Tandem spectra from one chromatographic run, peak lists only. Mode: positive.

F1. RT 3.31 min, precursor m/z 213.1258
213.1244 100
125.9615 65
84.9304 27
131.9059 26
111.0122 20
145.0217 17
197.1082 15
127.0045 12
206.9113 12
184.9168 11

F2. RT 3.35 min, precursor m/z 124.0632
124.0619 100
113.9439 14
84.9297 12
99.9184 8
83.0296 7
114.9347 6
105.9999 6
100.9140 3

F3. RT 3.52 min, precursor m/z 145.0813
121.9948 100
103.9811 45
84.9304 18
84.9955 11
118.0061 11
105.9763 10
117.0336 10
126.0364 9
100.9221 8
102.0632 8

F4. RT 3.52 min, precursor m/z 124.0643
124.0621 100
84.9301 22
81.9075 14
99.9212 10
105.9811 9
113.9386 8
109.9189 8

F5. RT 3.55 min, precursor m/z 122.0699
122.0704 100
113.9385 19
81.0386 11
80.9630 10
103.9815 8
109.9183 8
112.9467 8
117.9372 6

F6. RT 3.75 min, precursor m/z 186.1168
163.0953 100
145.0816 45
127.0697 20
84.9304 19
125.9622 15
145.9119 13
143.9757 12
164.0444 10
161.9937 10
147.0628 10

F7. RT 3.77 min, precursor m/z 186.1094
163.0950 100
145.0842 33
127.0694 16
164.0941 15
186.1121 14
84.9274 7
146.0798 7
78.9924 6
99.0329 6
115.9712 6

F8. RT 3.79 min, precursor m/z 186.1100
163.0942 100
145.0804 51
127.0707 43
186.1132 22
181.1048 17
143.9769 12
84.9290 12
128.0691 11
89.0129 10
126.9327 9

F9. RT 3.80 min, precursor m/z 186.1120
163.0960 100
145.0833 63
186.1126 15
127.0680 14
123.0938 12
89.0149 11
84.9308 9
164.0953 8
164.0409 8
74.9950 8

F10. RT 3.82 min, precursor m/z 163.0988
140.0372 100
149.0423 46
137.0309 46
145.9041 33
141.0082 27
119.0173 24
131.0292 24
128.0315 23
121.0170 22
153.0060 21

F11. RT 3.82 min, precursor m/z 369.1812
229.9107 100
298.9721 95
348.9843 89
369.1796 89
321.9680 87
267.9344 80
359.9990 78
367.1913 78
213.8242 75
316.8367 75

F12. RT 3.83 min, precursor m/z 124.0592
124.0619 100
99.9200 13
113.9427 13
81.0434 10
88.9231 8
100.9183 8
98.9105 6
117.9338 6
116.9451 6
90.9145 5

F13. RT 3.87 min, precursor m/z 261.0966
261.0981 100
184.9237 19
236.9390 14
84.9318 13
213.0021 12
171.9993 11
181.9644 11
235.0278 11
175.0137 11
138.9824 11

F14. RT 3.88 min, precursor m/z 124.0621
124.0617 100
113.9360 11
116.9463 6
114.9379 5
84.9323 3
115.9149 3

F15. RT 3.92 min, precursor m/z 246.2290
246.2291 100
124.0619 33
106.0557 7
227.1354 6
211.9138 5
220.9020 5
174.8574 5
206.0467 5
169.0613 5
213.9774 5

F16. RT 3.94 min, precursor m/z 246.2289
246.2290 100
124.0624 11
228.2144 6
130.9782 4
226.1667 4
222.8952 4
135.9230 3
134.0114 3
218.0152 3
205.0028 3

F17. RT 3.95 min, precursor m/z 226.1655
226.1633 100
85.0377 15
207.1257 14
109.0404 12
199.1720 12
86.9461 11
97.0739 11
140.9539 11
198.1684 10
181.1303 10

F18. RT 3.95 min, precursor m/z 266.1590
266.1605 100
136.9148 9
195.0147 8
200.9685 7
200.0357 7
207.0758 7
145.9005 7
209.9365 7
188.8966 6
211.9533 6

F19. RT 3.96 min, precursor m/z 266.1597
266.1596 100
226.0813 12
147.9084 11
130.9771 10
166.9054 10
234.9075 9
186.0218 8
224.9236 8
235.0410 8
248.0795 7

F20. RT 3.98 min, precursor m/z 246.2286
246.2284 100
124.0613 13
88.0461 5
125.0664 4
228.2190 4
238.8933 2
188.9939 2
202.9410 2
154.9455 2
103.0628 2

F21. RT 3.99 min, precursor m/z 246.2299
246.2289 100
124.0611 10
204.8724 4
106.0570 4
202.1990 4
228.2164 4
166.9575 3
130.9805 3
171.0453 3
123.0562 3

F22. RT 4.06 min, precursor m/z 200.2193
128.9245 100
181.9747 57
183.1579 56
187.9974 56
141.0211 53
122.9222 49
158.9499 49
155.0334 48
160.9418 48
141.0667 45

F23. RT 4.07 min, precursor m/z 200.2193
200.2185 100
128.9293 11
158.9465 10
118.9173 8
137.9481 7
82.9149 6
140.9322 5
177.1120 5
142.9244 5
155.9967 5

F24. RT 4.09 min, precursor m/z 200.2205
200.2209 100
128.9252 14
116.1175 14
189.0117 10
140.9363 8
158.9508 8
115.0272 8
124.0507 8
155.0885 8
141.0105 7

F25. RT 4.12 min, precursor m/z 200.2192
200.2196 100
116.1140 12
135.9213 11
140.9361 11
167.0033 9
180.0592 7
155.9530 6
159.0473 6
151.0206 5
181.9676 5

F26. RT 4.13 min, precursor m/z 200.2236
200.2203 100
158.9408 17
114.9466 11
138.9917 8
183.1082 8
138.9403 7
94.9970 7
145.9362 7
175.9971 7
187.9119 7

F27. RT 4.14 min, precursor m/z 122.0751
113.9359 100
90.9168 42
78.9874 36
106.9893 30
105.0410 23
103.9798 19
99.9200 18
109.9167 17
117.9005 12
81.9176 11

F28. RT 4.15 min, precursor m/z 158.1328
158.1322 100
102.0630 15
106.9664 14
90.9482 9
115.9341 8
133.9567 7
130.9752 6
137.9435 5
134.0020 4
117.9099 4

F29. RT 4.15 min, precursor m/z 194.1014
194.0987 100
135.0200 18
130.9770 8
121.0253 8
110.9695 7
84.9286 7
84.9831 7
117.9327 7
169.9112 6
158.0032 6

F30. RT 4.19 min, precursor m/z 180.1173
180.1165 100
123.0170 16
137.0559 15
146.0642 14
130.9781 13
138.9913 10
140.9345 7
115.9318 7
157.9570 6
99.9580 6

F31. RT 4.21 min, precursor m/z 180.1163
180.1163 100
84.9280 14
146.0613 12
157.9621 11
81.9153 11
162.9126 9
152.9320 8
150.9303 8
163.0934 7
170.9418 7

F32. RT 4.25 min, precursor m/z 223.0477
207.0165 100
223.0479 89
208.0180 30
190.9824 27
208.9968 23
84.9314 20
195.0071 20
142.9530 14
152.9918 13
198.8776 11

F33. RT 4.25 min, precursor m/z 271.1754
271.1767 100
122.0841 11
151.0579 11
121.0754 10
134.8756 10
205.9836 9
163.1737 9
224.9244 9
161.0333 8
231.0076 8

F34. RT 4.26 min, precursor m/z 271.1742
271.1750 100
244.9278 18
97.0366 17
254.0541 17
140.9420 16
109.9926 15
224.9441 13
127.9516 13
101.0031 11
178.8880 10

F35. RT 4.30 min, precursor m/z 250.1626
250.1642 100
112.9639 19
193.0650 19
188.8160 19
194.9633 17
232.9475 13
206.9213 12
115.0119 12
158.0895 12
210.8917 12

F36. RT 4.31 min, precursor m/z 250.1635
250.1628 100
181.8705 8
208.9305 7
191.1230 7
166.8524 7
172.9873 7
189.0871 7
83.9454 7
163.0869 7
168.9197 7

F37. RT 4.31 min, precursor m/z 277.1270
161.1243 100
184.8759 89
158.9731 84
217.9371 75
264.9226 74
168.9953 70
191.0343 68
152.9352 67
233.0557 65
107.9385 61

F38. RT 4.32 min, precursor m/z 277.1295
277.1310 100
173.0346 18
230.9383 17
84.9290 16
214.8590 15
204.8705 14
194.9157 13
135.9174 13
231.9549 12
176.9893 12

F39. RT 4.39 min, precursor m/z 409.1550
409.1548 100
209.8634 17
305.1588 15
403.1070 14
323.9126 13
335.9283 13
385.8569 13
95.0228 12
134.8646 12
294.9802 12

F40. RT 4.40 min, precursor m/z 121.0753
78.9531 100
79.0268 74
106.9868 56
97.9883 55
79.9704 51
88.9764 51
87.9931 49
103.9801 48
96.9693 45
105.0376 28

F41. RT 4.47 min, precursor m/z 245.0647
245.0675 100
124.0621 52
221.9255 13
216.9176 12
240.8859 12
84.9273 10
130.9424 10
161.9628 10
162.8897 10
216.0575 10

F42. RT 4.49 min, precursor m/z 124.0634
124.0625 100
115.9122 5
116.9079 5
83.0243 5
84.0144 5
95.0535 4
105.9814 4

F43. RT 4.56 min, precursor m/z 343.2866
240.2176 100
241.2223 17
343.2824 16
242.2225 12
325.2453 4
341.2428 4
284.0624 4
204.9348 4
308.9114 4
335.0731 4

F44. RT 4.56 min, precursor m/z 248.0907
124.0633 100
125.0675 24
163.0839 17
218.9835 16
206.8637 15
111.0168 15
167.0065 14
173.0314 13
193.0252 13
246.2166 13

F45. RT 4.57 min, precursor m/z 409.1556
409.1560 100
173.9500 10
178.8699 10
311.2105 9
377.4630 9
379.0081 9
388.0250 8
274.8787 8
363.8492 7
293.9448 7

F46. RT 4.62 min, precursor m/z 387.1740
105.0429 100
129.0289 26
147.0406 20
121.0417 17
119.0239 13
106.0481 12
258.9489 11
373.9219 9
154.9692 8
385.2136 8

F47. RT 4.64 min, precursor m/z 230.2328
230.2337 100
148.0740 12
206.0787 11
95.0630 9
171.0462 9
210.9448 9
118.0639 8
207.0340 8
116.9603 8
83.0560 7

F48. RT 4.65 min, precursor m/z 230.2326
230.2334 100
143.9758 17
218.9622 8
83.0567 8
161.9906 7
212.1547 7
141.9317 7
109.0733 7
114.8907 7
81.0389 6

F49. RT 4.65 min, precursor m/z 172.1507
131.9804 100
172.1502 42
131.9049 29
149.9930 28
118.9579 19
130.9789 18
87.9832 17
84.9288 17
129.9837 14
129.9592 13

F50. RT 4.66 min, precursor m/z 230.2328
230.2324 100
204.9405 11
132.0186 9
171.0065 9
162.0046 9
208.0503 8
213.2278 8
212.1507 8
165.1433 8
143.9763 8

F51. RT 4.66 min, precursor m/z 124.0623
124.0617 100
83.0323 11
84.9302 5
109.9835 4
99.9184 3
113.9424 2
115.9419 2
109.9184 2

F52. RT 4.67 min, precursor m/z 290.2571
290.2578 100
220.9183 22
242.2309 15
208.8460 9
195.9311 8
275.9552 8
154.9115 7
115.9337 7
177.0780 7
205.8936 7

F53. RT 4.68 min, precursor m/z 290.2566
290.2595 100
242.2328 36
130.9787 17
230.0970 12
230.0720 11
233.8862 11
220.9134 9
246.1438 9
247.8902 8
251.0122 8

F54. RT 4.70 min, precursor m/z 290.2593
290.2602 100
242.2299 9
223.9468 8
158.9494 7
122.0551 7
190.8411 6
283.1408 6
216.9064 6
270.9679 6
253.8958 6

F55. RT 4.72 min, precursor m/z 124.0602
124.0618 100
113.9385 11
84.9295 10
115.9157 5
115.9375 5
114.9367 4

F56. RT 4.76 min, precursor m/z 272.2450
254.2325 100
272.2419 59
255.2406 26
88.0421 17
214.9088 16
213.1105 14
248.9735 14
240.1113 13
236.9941 13
116.0538 13

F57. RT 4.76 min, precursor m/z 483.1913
483.1929 100
312.0908 28
136.8981 24
352.9532 19
290.0484 19
296.2739 15
161.0299 15
265.0954 15
395.1622 15
411.9281 14

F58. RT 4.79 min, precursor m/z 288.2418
288.2403 100
227.1829 26
88.0436 17
220.9165 12
106.0648 10
264.9946 9
265.0177 9
226.8735 8
252.1080 8
95.0556 8

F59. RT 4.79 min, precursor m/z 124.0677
83.0300 100
99.9167 53
82.0083 49
78.9863 43
100.9951 34
102.9433 34
96.0145 30
84.9248 26

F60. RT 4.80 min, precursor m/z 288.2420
288.2416 100
88.0461 61
227.1874 48
106.0588 17
273.9043 6
95.0577 6
144.9930 6
222.8888 5
204.8651 5
240.8934 5

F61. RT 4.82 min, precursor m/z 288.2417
288.2426 100
88.0457 48
227.1853 41
228.1875 7
106.0597 6
90.9447 4
116.0431 4
89.0536 4
270.2464 4
96.0595 3

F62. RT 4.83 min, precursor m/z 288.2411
288.2407 100
88.0460 59
227.1853 30
106.0586 12
228.1900 5
89.0497 4
186.9926 3
245.8949 3
135.0958 3
130.9839 3

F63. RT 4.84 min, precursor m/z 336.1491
136.0278 100
336.1477 79
138.0271 25
124.0889 20
242.1311 10
123.0936 9
294.8929 8
271.8560 8
307.0095 7
312.9046 7

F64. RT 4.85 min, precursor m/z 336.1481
136.0284 100
336.1457 68
242.1260 25
137.0353 22
138.0265 22
125.0905 17
124.0875 16
238.8814 14
121.0752 12
305.8866 12

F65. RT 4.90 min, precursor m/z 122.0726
122.0709 100
113.9385 18
84.9273 6
90.9181 6
106.0366 5
112.9387 4
94.9280 4
98.9076 4
92.8731 4
115.9134 3

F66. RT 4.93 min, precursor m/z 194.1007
194.1011 100
135.0201 34
150.0520 15
174.9453 10
156.9946 8
99.9608 8
164.9513 7
155.9884 7
175.0543 6
177.0807 6

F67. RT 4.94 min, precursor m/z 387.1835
331.1247 100
385.1770 37
174.9937 32
385.2651 23
105.0402 15
229.0360 14
329.9907 13
342.9077 13
294.8737 12
172.9498 11

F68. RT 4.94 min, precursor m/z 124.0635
124.0629 100
84.9298 10
83.0460 4
83.0273 3

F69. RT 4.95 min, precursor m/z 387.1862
387.1854 100
331.1258 67
174.9962 43
332.1239 20
231.0719 7
176.0110 5
185.0616 5
354.0765 4
348.0009 4
147.0946 4

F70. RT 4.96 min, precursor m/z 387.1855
387.1864 100
331.1229 74
174.9950 34
231.0573 14
332.1257 12
101.0319 9
156.9875 8
385.1692 6
385.2701 6
326.1744 5

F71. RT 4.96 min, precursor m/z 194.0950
130.9764 100
135.0191 78
114.9713 70
123.0883 57
134.9774 57
171.0538 53
152.0590 51
149.0389 45
178.1398 42
81.9937 39

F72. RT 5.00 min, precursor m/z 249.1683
249.1686 100
124.0600 18
130.9770 11
229.0529 9
224.8890 8
164.0547 7
230.0676 7
136.0207 7
228.1190 7
191.0088 7

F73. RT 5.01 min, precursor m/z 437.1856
437.1863 100
322.8675 16
219.8424 14
253.0596 14
299.8812 14
377.0100 14
282.9038 13
399.2079 12
395.1109 12
422.1046 12

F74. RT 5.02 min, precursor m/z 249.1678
249.1670 100
135.0560 13
169.0348 12
98.0403 11
124.0684 10
125.0725 9
167.0167 9
171.0723 8
184.9419 8
146.0268 8

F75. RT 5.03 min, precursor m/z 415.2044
119.0595 100
135.0563 15
120.0634 12
415.2047 8
295.1840 5
90.1031 4
320.8856 4
397.9582 4
340.9004 3
281.1298 3

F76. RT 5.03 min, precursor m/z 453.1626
453.1624 100
411.0212 13
284.9793 12
451.3061 12
312.0652 10
211.9517 10
169.0658 9
149.1077 9
241.1288 9
304.0789 8

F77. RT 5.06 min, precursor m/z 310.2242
310.2251 100
142.9148 7
82.9168 7
308.1791 7
171.9864 6
272.9228 6
261.0740 5
273.8009 5
124.0590 5
128.9619 5

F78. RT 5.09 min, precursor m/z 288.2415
106.0592 100
288.2419 90
88.0464 39
227.1848 23
270.2289 5
228.1880 4
107.0624 4
95.0566 1
271.2404 1
85.0715 1

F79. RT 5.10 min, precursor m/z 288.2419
106.0590 100
288.2416 82
88.0464 43
227.1861 24
270.2296 6
107.0618 5
228.1840 3
89.0499 2
183.1567 1
271.2333 1

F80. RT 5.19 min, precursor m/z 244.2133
244.2113 100
227.1868 17
176.9993 14
208.0367 14
227.1474 14
196.9147 13
201.9683 13
138.9819 13
185.1054 13
111.0174 12

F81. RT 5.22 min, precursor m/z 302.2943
302.2912 100
222.9288 16
144.9849 14
131.0088 13
176.9859 13
112.0951 12
117.9724 12
220.9138 12
222.8846 12
277.1021 11

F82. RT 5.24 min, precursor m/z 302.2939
302.2925 100
176.8761 12
233.9481 11
263.8877 11
300.2744 10
88.0441 10
196.9388 10
218.9009 10
268.9187 10
205.9787 9

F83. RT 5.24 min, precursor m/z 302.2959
302.2958 100
134.9735 6
217.0241 6
252.8902 6
193.0598 6
258.9641 5
284.7748 5
237.1756 5
215.9107 5
206.0743 5

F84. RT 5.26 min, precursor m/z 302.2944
302.2953 100
284.2827 10
143.0867 8
267.0462 8
228.1309 7
171.0927 7
137.9713 7
221.9339 7
224.9144 6
220.9696 6

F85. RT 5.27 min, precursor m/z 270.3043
270.3031 100
186.2036 31
186.8056 16
211.0478 14
176.8697 13
229.1046 13
218.8471 12
192.8751 11
224.9248 10
137.0353 9

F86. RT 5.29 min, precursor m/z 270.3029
270.3033 100
186.2076 33
205.1732 20
168.9982 13
231.9501 13
132.9689 12
162.1153 12
243.0401 12
98.9472 12
143.9890 12

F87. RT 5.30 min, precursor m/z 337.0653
337.0668 100
267.9456 9
260.9616 8
306.0139 8
280.9138 8
291.0821 7
254.9841 7
335.1429 7
77.0083 7
279.1816 7

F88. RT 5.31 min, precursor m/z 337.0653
337.0660 100
125.0688 14
162.8991 13
290.0810 11
299.1921 9
129.9370 9
334.0536 9
150.8721 8
304.0146 7
305.1657 7

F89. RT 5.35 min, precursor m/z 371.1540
371.1569 100
348.9922 14
120.9524 11
137.0333 10
213.0957 10
98.0434 8
137.1080 7
271.9169 7
319.2522 7
118.9583 7

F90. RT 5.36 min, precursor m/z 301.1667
301.1694 100
222.8693 28
252.9231 22
297.0914 20
259.1147 17
269.1194 16
169.0708 16
223.0246 15
231.0705 15
242.1463 15

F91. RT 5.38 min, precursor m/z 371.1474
338.9840 100
348.9955 69
349.9898 68
184.0569 48
369.1765 47
326.0447 44
324.1342 42
76.9716 41
169.9364 38
268.2602 37

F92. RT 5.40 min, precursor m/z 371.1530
371.1533 100
238.8544 15
180.8248 15
315.2518 15
359.2425 13
344.8909 12
236.8395 12
284.8715 12
348.2603 12
284.0025 11

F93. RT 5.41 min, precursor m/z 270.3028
270.3024 100
186.2016 11
187.2048 6
254.1296 3
225.0479 2
229.1447 2
209.1350 2
115.0510 2
265.0076 2
186.0572 2

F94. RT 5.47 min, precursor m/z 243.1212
243.1209 100
135.0912 15
184.1671 15
97.0374 14
81.0016 13
187.9293 11
176.9588 11
123.0480 10
199.0945 10
139.0553 10

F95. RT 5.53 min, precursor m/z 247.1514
124.0609 100
247.1541 18
125.0624 12
97.9636 8
156.9572 7
151.0875 7
212.1301 7
80.9186 6
85.0726 6
232.8917 6

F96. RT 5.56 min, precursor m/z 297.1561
297.1552 100
154.8670 20
295.2123 16
123.0564 15
254.2798 13
139.0530 13
271.0183 12
231.8894 11
255.0380 11
216.9360 11

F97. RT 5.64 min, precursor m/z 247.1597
124.0607 100
148.0662 19
194.1122 14
166.0949 12
178.9454 12
223.0648 11
212.1277 10
125.0641 9
132.9698 9
165.0894 9

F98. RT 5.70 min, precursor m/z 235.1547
235.1562 100
215.1030 23
115.0093 17
179.0882 14
180.0890 12
194.9172 11
158.0283 10
230.0544 10
133.9527 10
183.8873 10

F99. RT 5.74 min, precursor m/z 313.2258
313.2247 100
296.2701 11
225.0188 10
294.9423 9
263.1241 8
295.2618 8
173.0430 7
176.9176 7
239.9706 6
158.9874 6

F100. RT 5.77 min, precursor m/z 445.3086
445.3084 100
419.1741 12
401.1592 12
135.0585 10
237.1390 9
286.8290 8
220.9545 7
260.0088 7
407.4550 7
343.0795 7

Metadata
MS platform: maXis
Run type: blank
Project: 20200205 FecalKit LCMS Evaluation
Repository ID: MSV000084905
